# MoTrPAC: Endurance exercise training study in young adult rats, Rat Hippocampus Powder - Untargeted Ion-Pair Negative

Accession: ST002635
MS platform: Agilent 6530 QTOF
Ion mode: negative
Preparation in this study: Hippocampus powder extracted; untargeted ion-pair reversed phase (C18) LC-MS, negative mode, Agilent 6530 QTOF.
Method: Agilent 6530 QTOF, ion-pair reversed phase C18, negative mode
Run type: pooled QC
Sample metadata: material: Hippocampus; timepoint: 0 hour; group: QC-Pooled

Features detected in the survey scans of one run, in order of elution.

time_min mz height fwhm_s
9.98 714.983 1.2e3 4
10.00 769.989 3.6e3 6
10.00 802.017 2.5e3 7
10.00 552.998 1.9e3 4
10.00 670.960 1.5e3 7
10.00 877.036 1.3e3 11
10.00 674.984 1.2e3 5
10.00 791.970 1.2e3 7
10.01 405.029 3.7e3 6
10.01 662.013 3.6e3 5
10.01 513.005 1.5e3 7
10.01 918.995 1.3e3 11
10.03 898.017 2.0e3 11
10.03 518.084 1.8e3 8
10.03 683.994 1.6e3 4
10.05 1015.553 2.0e3 11
10.06 662.157 4.3e3 7
10.06 1018.529 3.9e3 12
10.06 781.444 3.1e3 6
10.06 485.101 1.1e3 11
10.08 784.419 3.0e3 7
10.08 674.083 1.2e3 9
10.10 611.145 4.0e3 31
10.10 916.212 1.5e3 7
10.10 974.503 1.2e3 10
10.10 633.127 1.2e3 20
10.10 493.106 1.1e3 6
10.11 868.440 4.9e3 7
10.13 865.465 4.1e3 6
10.15 1059.580 3.8e3 11
10.16 527.968 1.1e3 7
10.18 1127.999 1.0e3 5
10.20 700.966 4.8e3 7
10.20 766.018 3.1e3 8
10.20 722.948 2.7e3 7
10.20 338.988 2.0e3 7
10.20 1062.942 1.6e3 5
10.20 744.931 1.2e3 6
10.20 845.986 1.1e3 9
10.20 390.116 1.0e3 9
10.21 404.131 3.2e3 6
10.21 828.444 2.4e3 8
10.21 825.469 1.9e3 6
10.21 744.127 1.6e3 6
10.21 689.023 1.2e3 5
10.21 766.105 1.2e3 9
10.25 1103.605 4.4e3 12
10.25 565.147 1.3e3 7
10.26 912.465 3.8e3 7
10.26 217.066 3.5e3 5
10.26 762.168 2.2e3 7
10.26 435.139 1.8e3 4
10.26 726.172 1.7e3 7
10.26 784.065 1.4e3 5
10.26 299.068 1.3e3 5
10.26 466.048 1.0e3 6
10.28 909.490 2.1e3 8
10.28 444.069 2.1e3 6
10.28 457.120 1.2e3 6
10.29 1071.216 1.7e3 7
10.29 302.043 1.4e3 7
10.29 1093.196 1.2e3 6
10.29 527.972 1.1e3 12
10.31 909.378 2.6e3 6
10.33 1194.635 4.9e3 13
10.33 872.471 1.8e3 5
10.33 869.496 1.4e3 6
10.34 1147.632 4.5e3 9
10.34 956.491 2.3e3 5
10.34 953.516 1.1e3 6
10.36 774.075 2.1e3 6
10.36 683.166 1.9e3 9
10.36 1065.143 1.5e3 6
10.36 748.159 1.4e3 5
10.36 517.003 1.3e3 5
10.36 890.289 1.2e3 9
10.38 347.048 4.9e3 7
10.38 410.043 4.2e3 6
10.38 752.096 3.1e3 8
10.38 1015.162 3.0e3 6
10.38 572.218 2.4e3 8
10.38 1043.155 2.2e3 7
10.38 637.122 2.1e3 7
10.38 717.083 1.7e3 9
10.38 432.025 1.6e3 5
10.38 937.217 1.3e3 6
10.38 401.058 1.3e3 9
10.39 403.009 4.8e3 9
10.39 388.061 4.7e3 6
10.39 1078.168 4.0e3 6
10.39 941.212 3.8e3 5
10.39 128.036 3.6e3 5
10.39 593.158 3.5e3 5
10.39 832.061 3.3e3 7
10.39 730.112 2.9e3 8
10.39 96.009 2.4e3 6
10.39 991.135 2.4e3 6
10.39 963.194 2.3e3 6
10.39 643.080 1.9e3 7
10.39 1100.150 1.8e3 6
10.39 689.089 1.7e3 5
10.39 338.988 1.6e3 5
10.39 429.050 1.5e3 4
10.39 1124.414 1.1e3 5
10.39 423.037 1.1e3 6
10.39 854.043 1.1e3 9
10.39 1037.146 1.1e3 6
10.39 70.162 1.0e3 7
10.41 667.107 4.5e3 6
10.41 650.147 4.4e3 6
10.41 1056.186 3.6e3 6
10.41 949.213 3.5e3 5
10.41 749.113 3.3e3 5
10.41 727.133 3.3e3 5
10.41 146.046 2.9e3 5
10.41 1075.186 2.6e3 6
10.41 933.244 2.6e3 6
10.41 1158.129 2.4e3 5
10.41 665.062 2.4e3 8
10.41 1188.444 2.0e3 6
10.41 998.198 1.8e3 6
10.41 976.218 1.8e3 7
10.41 407.068 1.7e3 5
10.41 1097.168 1.6e3 6
10.41 95.349 1.5e3 5
10.41 69.995 1.5e3 8
10.41 1180.116 1.4e3 7
10.41 1053.202 1.3e3 6
10.41 729.074 1.1e3 6
10.41 959.214 1.1e3 4
10.41 840.386 1.1e3 6
10.41 663.092 1.1e3 5
10.41 672.130 1.1e3 7
10.41 95.158 1.1e3 5
10.43 68.162 3.1e3 7
10.43 68.245 3.0e3 6
10.43 68.328 2.2e3 5
10.43 68.078 2.1e3 7
10.43 790.168 1.9e3 5
10.43 1166.460 1.8e3 6
10.43 95.254 1.5e3 5
10.43 95.444 1.5e3 5
10.43 848.058 1.4e3 7
10.43 798.341 1.1e3 5
10.43 69.910 1.0e3 7
10.44 1191.659 3.2e3 17
10.44 997.180 2.3e3 7
10.44 823.152 1.7e3 6
10.44 68.411 1.4e3 8
10.44 812.151 1.1e3 4
10.44 605.111 1.1e3 7
10.46 1013.178 2.0e3 8
10.46 1035.159 1.3e3 9
10.48 1136.194 4.2e3 5
10.48 1114.211 3.7e3 4
10.48 587.097 3.4e3 7
10.48 743.027 1.4e3 9
10.48 516.091 1.1e3 5
10.49 832.100 3.6e3 5
10.49 1192.661 2.5e3 16
10.49 609.078 1.1e3 9
10.51 693.190 3.3e3 5
10.51 671.207 2.4e3 4
10.51 709.092 1.8e3 6
10.51 237.007 1.3e3 7
10.53 830.190 3.4e3 5
10.53 695.283 2.9e3 7
10.53 191.020 1.6e3 8
10.53 1194.146 1.1e3 6
10.54 991.085 4.2e3 5
10.54 569.027 2.8e3 7
10.54 798.235 2.6e3 6
10.54 1013.062 2.4e3 5
10.54 1081.383 2.3e3 5
10.54 874.152 2.2e3 5
10.54 877.264 1.7e3 5
10.54 959.131 1.1e3 5
10.56 795.260 4.5e3 5
10.56 61.989 4.4e3 11
10.56 509.141 4.0e3 7
10.56 515.089 2.4e3 6
10.56 937.149 2.2e3 7
10.56 506.027 2.0e3 7
10.56 591.143 1.4e3 8
10.56 600.070 1.3e3 7
10.56 883.213 1.2e3 5
10.58 512.115 2.4e3 6
10.58 654.004 2.0e3 7
10.58 685.043 1.1e3 6
10.59 410.142 1.6e3 6
10.61 685.987 1.2e3 7
10.63 622.991 3.7e3 7
10.63 792.946 1.5e3 6
10.63 877.924 1.1e3 5
10.64 707.969 2.5e3 7
10.64 665.155 1.7e3 15
10.64 521.984 1.7e3 12
10.66 708.123 3.5e3 7
10.66 793.101 1.5e3 6
10.66 645.013 1.1e3 9
10.66 847.138 1.1e3 11
10.69 1057.154 2.1e3 6
10.71 891.110 2.6e3 8
10.71 1035.171 2.3e3 7
10.71 828.114 2.1e3 6
10.71 869.125 1.5e3 7
10.71 497.067 1.4e3 7
10.71 976.089 1.3e3 5
10.71 771.072 1.1e3 7
10.73 463.114 1.5e3 6
10.73 533.174 1.3e3 8
10.78 1127.202 1.3e3 5
10.79 638.031 3.5e3 7
10.79 621.038 3.1e3 9
10.79 729.060 2.9e3 5
10.81 707.077 3.9e3 7
10.81 302.052 3.4e3 6
10.81 1006.164 3.4e3 5
10.81 1028.147 3.0e3 5
10.81 1050.130 2.1e3 5
10.81 1072.113 1.7e3 4
10.81 1094.092 1.4e3 4
10.81 751.041 1.3e3 5
10.81 419.989 1.1e3 7
10.83 1192.089 3.5e3 6
10.83 342.045 2.0e3 7
10.83 914.985 1.5e3 8
10.83 432.126 1.5e3 6
10.83 1170.109 1.5e3 4
10.83 775.177 1.2e3 4
10.84 893.003 3.2e3 7
10.84 755.074 2.6e3 7
10.84 827.056 1.3e3 7
10.84 558.901 1.1e3 10
10.86 728.154 1.4e3 7
10.88 1034.965 4.0e3 6
10.88 1012.984 3.7e3 7
10.88 1056.946 2.4e3 6
10.88 612.948 2.3e3 7
10.88 549.951 1.3e3 12
10.88 587.980 1.3e3 7
10.88 1078.928 1.2e3 5
10.89 634.929 1.6e3 8
10.94 768.183 1.5e3 8
10.94 719.905 1.3e3 8
10.98 674.028 1.8e3 7
11.09 663.047 1.2e3 7
11.19 194.989 2.8e3 5
11.21 132.924 2.3e3 38
11.21 443.183 2.0e3 7
11.21 459.194 1.6e3 6
11.21 130.992 1.3e3 11
11.21 955.969 1.1e3 16
11.21 241.010 1.1e3 10
11.23 178.977 3.6e3 7
11.23 84.991 2.4e3 10
11.23 945.131 1.5e3 8
11.23 395.149 1.1e3 27
11.24 1146.069 3.5e3 8
11.24 1168.047 1.1e3 9
11.26 131.946 1.1e3 8
11.28 112.986 2.3e3 12
11.28 1082.166 2.2e3 5
11.28 1127.093 2.2e3 7
11.28 1093.657 1.4e3 5
11.28 1149.082 1.4e3 7
11.28 1109.125 1.3e3 8
11.28 1104.149 1.1e3 5
11.28 1153.088 1.1e3 7
11.29 226.994 2.2e3 12
11.29 838.126 2.1e3 6
11.31 377.191 1.5e3 12
11.31 1131.103 1.3e3 7
11.31 259.001 1.1e3 6
11.34 327.196 2.5e3 16
11.34 892.071 1.5e3 6
11.34 886.063 1.2e3 7
11.36 59.015 2.5e3 27
11.36 1106.278 1.3e3 7
11.36 930.026 1.1e3 8
11.36 1084.297 1.1e3 8
11.38 982.022 2.6e3 9
11.38 908.041 1.7e3 7
11.38 1099.984 1.2e3 7
11.39 999.317 1.8e3 8
11.41 100.934 1.6e3 15
11.41 259.001 1.2e3 6
11.46 830.099 2.6e3 7
11.48 852.089 1.1e3 7
11.53 372.214 2.8e3 10
11.53 399.323 2.8e3 8
11.53 910.148 1.2e3 7
11.54 366.265 3.0e3 9
11.56 402.298 1.9e3 11
11.56 339.304 1.3e3 10
11.56 377.191 1.1e3 17
11.56 919.021 1.1e3 12
11.68 477.184 3.2e3 7
11.68 168.989 2.7e3 8
11.74 316.921 2.0e3 22
11.74 115.921 1.7e3 49
11.76 201.023 1.3e3 10
11.76 161.914 1.2e3 10
11.78 116.928 1.2e3 32
11.81 259.001 1.6e3 19
11.84 357.312 1.6e3 9
11.84 401.899 1.5e3 17
11.84 485.336 1.4e3 7
11.89 244.986 2.8e3 9
11.92 339.302 4.7e3 7
11.92 180.989 1.3e3 9
11.94 511.017 1.1e3 8
11.96 826.786 2.0e3 31
11.97 276.992 1.3e3 9
11.99 996.742 1.9e3 36
11.99 1166.696 1.4e3 35
11.99 509.190 1.2e3 10
11.99 343.261 1.2e3 12
12.02 656.831 2.0e3 24
12.02 741.809 2.0e3 32
12.06 1081.719 1.7e3 37
12.06 808.598 1.2e3 21
12.11 432.272 2.7e3 9
12.11 571.853 1.9e3 7
12.11 911.765 1.8e3 25
12.11 486.876 1.7e3 19
12.11 357.312 1.1e3 11
12.12 836.151 1.3e3 5
12.12 1185.309 1.1e3 4
12.14 1141.344 2.9e3 6
12.14 1163.328 1.8e3 7
12.14 231.943 1.5e3 18
12.19 469.030 1.9e3 8
12.19 389.240 1.0e3 10
12.21 472.003 1.6e3 9
12.21 595.994 1.0e3 13
12.22 589.979 2.0e3 17
12.24 547.989 1.6e3 17
12.26 463.013 2.6e3 14
12.26 587.006 2.0e3 19
12.26 662.991 1.5e3 11
12.26 539.002 1.2e3 13
12.27 627.019 1.9e3 11
12.27 465.988 1.8e3 12
12.27 507.975 1.5e3 9
12.27 422.997 1.4e3 7
12.27 580.988 1.2e3 12
12.29 225.927 2.3e3 20
12.29 430.329 1.8e3 8
12.29 629.993 1.6e3 16
12.29 621.002 1.5e3 11
12.29 276.993 1.5e3 11
12.29 671.982 1.3e3 20
12.29 665.965 1.2e3 8
12.29 367.333 1.0e3 5
12.29 669.005 1.0e3 25
12.31 545.017 2.6e3 12
12.31 427.354 1.0e3 14
12.32 674.958 1.2e3 8
12.34 262.977 1.3e3 6
12.34 381.008 1.1e3 21
12.39 217.003 1.5e3 17
12.46 414.261 2.5e3 7
12.54 879.389 1.1e3 6
12.54 294.983 1.0e3 7
12.57 559.186 1.1e3 7
12.64 512.269 1.4e3 7
12.64 609.041 1.1e3 11
12.69 627.026 1.2e3 14
12.71 633.031 1.1e3 13
12.72 721.019 1.2e3 10
12.74 669.028 1.0e3 8
12.76 655.025 1.0e3 18
12.79 693.042 1.1e3 8
12.79 905.746 1.1e3 32
12.84 755.035 1.0e3 5
12.86 645.021 1.6e3 20
12.86 675.034 1.3e3 8
12.86 547.016 1.2e3 10
12.86 601.038 1.2e3 5
12.86 721.040 1.0e3 12
12.87 425.338 1.8e3 8
12.87 765.039 1.3e3 12
12.89 653.036 1.1e3 15
12.89 607.029 1.1e3 11
12.91 401.337 1.3e3 16
12.91 707.035 1.2e3 11
12.91 577.032 1.1e3 5
12.91 511.020 1.1e3 26
12.92 595.025 1.4e3 13
12.92 623.032 1.3e3 19
12.92 593.028 1.3e3 8
12.92 721.029 1.2e3 5
12.92 474.979 1.1e3 22
12.94 637.030 1.4e3 19
12.96 673.043 1.1e3 14
12.97 112.986 1.3e3 7
12.97 761.034 1.2e3 18
12.97 845.043 1.2e3 10
12.97 679.035 1.2e3 24
